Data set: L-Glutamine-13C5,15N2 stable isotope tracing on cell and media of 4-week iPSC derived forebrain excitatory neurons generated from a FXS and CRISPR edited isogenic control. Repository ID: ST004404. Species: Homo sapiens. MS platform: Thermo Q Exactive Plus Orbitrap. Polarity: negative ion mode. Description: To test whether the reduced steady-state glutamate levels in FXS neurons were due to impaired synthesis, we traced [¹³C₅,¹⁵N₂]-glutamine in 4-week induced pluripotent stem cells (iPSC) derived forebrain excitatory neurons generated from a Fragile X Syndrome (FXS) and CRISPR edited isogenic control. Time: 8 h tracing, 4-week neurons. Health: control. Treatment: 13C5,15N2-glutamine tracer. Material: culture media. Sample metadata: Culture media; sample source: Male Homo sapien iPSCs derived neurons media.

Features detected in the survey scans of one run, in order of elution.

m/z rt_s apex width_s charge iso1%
261.038 538 9.0e4 12 - -
120.980 538 8.6e4 12 - -
175.062 538 8.3e4 7 - -
324.946 539 1.4e5 17 - -
421.065 539 1.2e5 7 - -
611.078 540 7.5e5 13 1 46
209.030 540 3.7e5 20 - -
119.025 540 3.4e5 17 1 11
99.007 540 1.8e5 27 - -
360.017 540 9.0e4 14 - -
113.054 540 8.9e4 27 - -
398.956 541 2.1e5 9 1 10
303.032 541 1.7e5 16 2 58
273.038 541 1.6e5 19 1 5
379.029 541 4.5e5 13 - -
246.968 543 3.7e5 16 - -
147.020 543 2.9e5 6 - -
209.069 543 1.8e5 17 - -
258.039 543 1.6e5 17 - -
203.069 544 4.5e5 23 1 10
613.141 544 3.7e5 16 1 52
103.030 544 2.2e5 9 - -
460.087 544 8.9e4 13 - -
80.964 546 3.9e5 7 - -
136.990 546 9.7e4 22 - -
111.008 547 2.5e5 26 - -
160.024 547 1.0e5 12 - -
148.023 548 7.0e5 14 1 10
303.013 548 1.1e5 7 - -
281.031 549 1.4e5 14 - -
105.037 550 6.9e5 16 - -
146.017 550 6.6e5 16 - -
147.020 550 4.1e5 9 - -
102.026 550 4.0e5 17 - -
135.020 550 3.9e5 4 - -
259.971 550 2.1e5 10 - -
297.956 550 8.2e4 6 - -
275.125 551 2.0e5 14 1 19
261.029 551 1.5e5 10 - -
357.948 551 1.3e5 9 - -
399.010 551 1.3e5 13 1 14
266.968 552 2.9e5 9 - -
399.046 552 8.5e4 9 - -
136.023 553 6.3e5 6 - -
91.029 553 3.6e5 38 - -
145.051 553 2.4e5 6 - -
122.035 553 1.7e5 6 - -
107.035 554 6.6e5 6 - -
347.040 554 2.8e5 13 1 10
326.989 554 2.3e5 12 1 10
265.148 554 1.3e5 20 - -
339.200 554 1.2e5 56 - -
154.086 554 1.0e5 84 - -
96.963 556 3.0e5 16 - -
212.075 556 1.3e5 453 - -
96.999 556 1.1e5 4 - -
467.092 556 2.9e5 19 - -
91.039 557 2.6e5 165 - -
96.937 557 1.6e5 6 - -
193.035 557 1.4e5 25 - -
472.109 557 8.9e4 17 - -
280.036 557 9.2e4 19 - -
433.943 557 8.9e4 14 - -
74.023 559 5.8e5 4 - -
143.107 559 3.8e5 69 1 14
96.959 559 3.0e5 7 - -
457.889 559 1.5e5 13 - -
96.976 559 1.4e5 6 - -
176.926 559 1.0e5 7 - -
468.093 559 9.0e4 19 - -
390.901 560 5.4e5 22 - -
96.937 560 2.8e5 6 - -
219.978 560 2.2e5 13 - -
118.950 560 1.8e5 33 - -
158.126 560 1.1e5 73 - -
531.920 560 1.0e5 13 - -
109.039 561 6.6e5 13 - -
117.009 561 6.1e5 9 - -
133.007 561 1.5e5 13 - -
103.002 561 1.5e5 23 - -
176.942 561 1.4e5 11 - -
136.961 561 1.2e5 42 - -
78.935 561 1.2e5 16 - -
195.950 561 9.5e4 17 - -
196.950 563 5.4e5 16 - -
174.946 563 4.8e5 36 - -
132.056 563 4.4e5 7 - -
80.962 563 3.6e5 17 - -
145.051 563 3.0e5 7 - -
136.050 563 2.4e5 9 - -
92.024 563 2.0e5 7 - -
71.012 563 2.0e5 27 - -
121.051 563 1.8e5 11 - -
308.058 563 1.0e5 9 - -
335.966 563 1.0e5 5 - -
216.928 564 6.5e5 30 - -
91.029 564 4.5e5 7 - -
91.021 564 3.6e5 242 - -
122.035 564 2.9e5 7 - -
148.051 564 2.7e5 9 - -
105.045 564 2.4e5 10 - -
241.012 564 1.8e5 10 - -
130.040 564 1.8e5 10 - -
198.917 564 1.7e5 29 - -
150.066 564 1.6e5 10 - -
162.066 564 1.5e5 7 - -
104.034 564 1.3e5 22 - -
261.109 564 1.2e5 13 1 22
140.975 564 1.1e5 19 - -
144.056 564 1.1e5 6 - -
114.018 564 8.7e4 14 - -
117.018 566 3.0e5 151 - -
316.869 566 2.4e5 13 - -
488.878 566 2.1e5 17 - -
115.075 567 5.8e5 166 - -
74.023 567 5.6e5 22 - -
105.018 567 3.2e5 48 - -
194.939 567 1.8e5 11 - -
610.801 567 1.6e5 20 1 6
213.011 567 1.1e5 16 - -
144.066 567 9.2e4 16 - -
133.023 567 8.7e4 16 - -
96.966 569 6.5e5 6 - -
314.906 569 5.0e5 33 - -
333.060 569 4.5e5 19 - -
357.000 569 4.5e5 16 - -
152.995 569 4.0e5 16 - -
87.007 569 3.6e5 83 - -
133.008 569 2.5e5 11 - -
181.071 569 1.5e5 14 - -
398.886 569 1.5e5 16 - -
133.064 569 1.2e5 20 - -
416.851 569 1.2e5 13 - -
123.901 569 9.7e4 11 - -
132.963 569 9.5e4 19 - -
121.028 570 4.3e5 49 - -
138.952 570 2.5e5 16 - -
96.975 570 2.0e5 13 - -
148.006 570 1.9e5 17 - -
279.035 570 1.7e5 9 - -
72.992 570 1.6e5 17 - -
298.859 570 1.2e5 21 - -
276.025 570 1.0e5 7 - -
118.013 571 5.7e5 17 - -
275.022 571 3.0e5 7 - -
96.999 571 2.0e5 9 - -
92.033 571 1.8e5 17 - -
238.977 571 1.5e5 14 1 25
165.018 571 1.2e5 29 - -
207.044 571 1.1e5 22 - -
277.028 571 9.1e4 9 - -
225.061 571 8.7e4 13 - -
78.961 573 1.7e5 9 - -
139.031 573 1.4e5 14 - -
436.828 573 1.4e5 23 - -
72.016 573 1.1e5 14 - -
230.991 573 9.1e4 14 - -
225.985 573 2.9e5 14 - -
221.060 574 7.4e5 13 - -
91.029 574 4.4e5 6 - -
131.035 574 4.4e5 6 - -
96.965 574 3.8e5 6 - -
136.050 574 3.1e5 6 - -
412.883 574 2.7e5 24 - -
137.034 574 1.3e5 6 - -
119.024 574 1.3e5 6 - -
228.089 574 1.1e5 4 - -
194.937 574 9.7e4 10 - -
317.058 575 3.0e5 13 1 11
412.870 576 1.1e5 29 1 29
325.185 577 2.4e5 62 - -
183.974 577 9.7e4 14 - -
93.033 579 4.6e5 36 - -
311.169 579 2.6e5 61 - -
347.023 579 2.1e5 16 - -
446.050 579 1.1e5 15 - -
215.009 579 9.8e4 252 - -
387.010 579 2.4e5 13 - -
202.073 580 7.1e5 6 - -
133.040 580 7.0e5 4 - -
144.056 580 6.9e5 4 - -
124.051 580 6.7e5 6 - -
98.023 580 5.2e5 53 - -
173.082 580 5.0e5 6 - -
228.089 580 4.9e5 3 - -
108.019 580 4.6e5 6 - -
135.055 580 4.5e5 6 - -
110.035 580 4.4e5 6 - -
137.035 580 4.4e5 6 - -
225.089 580 4.2e5 4 - -
445.054 580 4.2e5 13 - -
185.082 580 4.2e5 6 - -
147.030 580 3.9e5 6 - -
108.056 580 3.5e5 6 - -
94.029 580 3.1e5 6 - -
125.035 580 3.1e5 6 - -
237.090 580 2.9e5 3 - -
138.066 580 2.8e5 6 - -
159.030 580 2.8e5 6 - -
230.105 580 2.8e5 4 - -
